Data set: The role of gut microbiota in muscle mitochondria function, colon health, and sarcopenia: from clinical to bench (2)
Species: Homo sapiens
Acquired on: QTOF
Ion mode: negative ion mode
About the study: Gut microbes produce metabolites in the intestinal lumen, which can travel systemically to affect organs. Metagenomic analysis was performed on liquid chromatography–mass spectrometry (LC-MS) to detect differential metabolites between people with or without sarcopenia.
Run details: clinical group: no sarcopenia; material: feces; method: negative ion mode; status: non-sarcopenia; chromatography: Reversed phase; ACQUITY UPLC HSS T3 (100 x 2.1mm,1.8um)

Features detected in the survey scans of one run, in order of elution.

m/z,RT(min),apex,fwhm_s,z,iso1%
356.280,8.75,9.6e2,4,-,-
419.275,8.75,7.7e2,3,-,-
1033.406,8.75,2.6e2,4,-,-
865.592,8.76,2.8e2,2,-,-
409.343,8.77,3.0e2,2,-,-
309.202,8.77,4.5e2,2,-,-
356.203,8.77,3.7e2,2,-,-
307.204,8.78,1.7e3,3,-,-
950.576,8.78,3.7e2,2,-,-
612.893,8.78,2.5e2,4,-,-
204.970,8.79,3.1e2,8,-,-
634.888,8.81,4.1e2,15,-,-
483.240,8.81,3.3e2,5,-,-
267.195,8.82,5.2e2,3,-,-
82.954,8.82,4.2e2,8,-,-
770.861,8.82,3.3e2,17,-,-
495.277,8.82,2.8e2,14,-,-
239.067,8.82,1.1e3,4,-,-
478.231,8.82,7.8e2,28,-,-
509.257,8.82,3.0e2,4,-,-
373.204,8.83,6.8e2,7,-,-
577.152,8.84,3.9e2,23,-,-
197.190,8.84,3.6e2,12,-,-
595.162,8.86,2.8e2,4,-,-
525.323,8.88,4.4e2,10,-,-
353.186,8.88,3.7e2,2,-,-
380.204,8.89,9.0e2,3,-,-
277.216,8.89,6.6e2,3,-,-
456.068,8.89,5.0e2,3,-,-
458.066,8.89,3.2e2,2,-,-
377.229,8.90,6.3e2,4,-,-
477.138,8.90,4.1e2,4,-,-
210.999,8.92,3.9e2,27,-,-
500.912,8.92,3.2e2,15,-,-
355.263,8.93,3.8e2,13,-,-
493.202,8.95,3.9e2,34,-,-
612.893,8.95,2.8e2,3,-,-
309.205,8.96,4.9e2,3,-,-
185.154,8.97,4.3e2,4,-,-
478.292,8.97,1.2e3,4,1,38
241.180,8.97,1.2e3,5,-,-
347.198,8.98,3.0e2,2,-,-
199.170,9.00,1.4e3,25,-,-
209.948,9.00,1.0e3,29,-,-
311.222,9.00,7.2e2,7,-,-
243.196,9.01,6.0e2,4,-,-
345.158,9.01,5.7e2,6,-,-
527.152,9.01,2.8e2,11,-,-
370.295,9.02,5.3e2,2,-,-
436.281,9.02,4.9e2,2,-,-
446.170,9.02,3.9e2,12,-,-
141.017,9.02,7.4e2,19,-,-
101.002,9.02,4.3e2,21,-,-
786.838,9.02,2.9e2,2,-,-
390.227,9.03,5.8e2,26,-,-
307.203,9.04,5.0e2,2,-,-
497.292,9.05,4.7e2,21,-,-
301.253,9.06,9.4e2,20,-,-
201.906,9.06,4.7e2,17,-,-
201.802,9.06,3.8e2,13,-,-
454.052,9.07,3.6e2,2,-,-
329.188,9.08,1.8e3,4,-,-
257.212,9.08,1.3e3,24,-,-
378.188,9.08,1.2e3,4,-,-
351.170,9.08,4.5e2,5,-,-
204.971,9.08,3.9e2,14,-,-
275.201,9.09,2.0e3,3,1,19
375.214,9.09,1.5e3,4,1,24
235.170,9.09,1.1e3,3,-,-
331.185,9.09,5.1e2,5,-,-
255.196,9.09,4.7e2,28,-,-
456.049,9.09,4.3e2,2,-,-
492.291,9.10,4.7e2,5,-,-
478.292,9.10,3.6e2,3,-,-
529.219,9.11,7.4e2,5,-,-
549.287,9.11,5.7e2,8,-,-
407.290,9.12,4.4e2,3,-,-
375.289,9.13,6.6e2,3,-,-
418.261,9.14,6.6e2,4,-,-
430.219,9.16,3.6e2,16,-,-
983.989,9.16,3.4e2,15,-,-
539.339,9.17,5.3e2,7,-,-
213.186,9.18,7.4e2,10,-,-
59.015,9.18,4.2e2,24,-,-
550.384,9.18,3.6e2,3,-,-
201.025,9.19,4.3e2,19,-,-
146.966,9.20,1.2e3,47,-,-
574.383,9.20,5.4e2,3,-,-
218.876,9.20,2.7e2,4,-,-
493.202,9.21,3.3e2,6,-,-
430.299,9.21,4.5e2,4,-,-
529.221,9.21,3.5e2,2,-,-
500.913,9.21,2.6e2,2,-,-
379.245,9.22,1.4e3,4,1,26
433.216,9.22,6.1e2,3,-,-
357.198,9.22,4.0e2,2,-,-
355.201,9.23,1.1e3,6,-,-
153.868,9.23,9.9e2,11,-,-
460.081,9.24,7.9e2,5,-,-
437.159,9.24,5.4e2,3,-,-
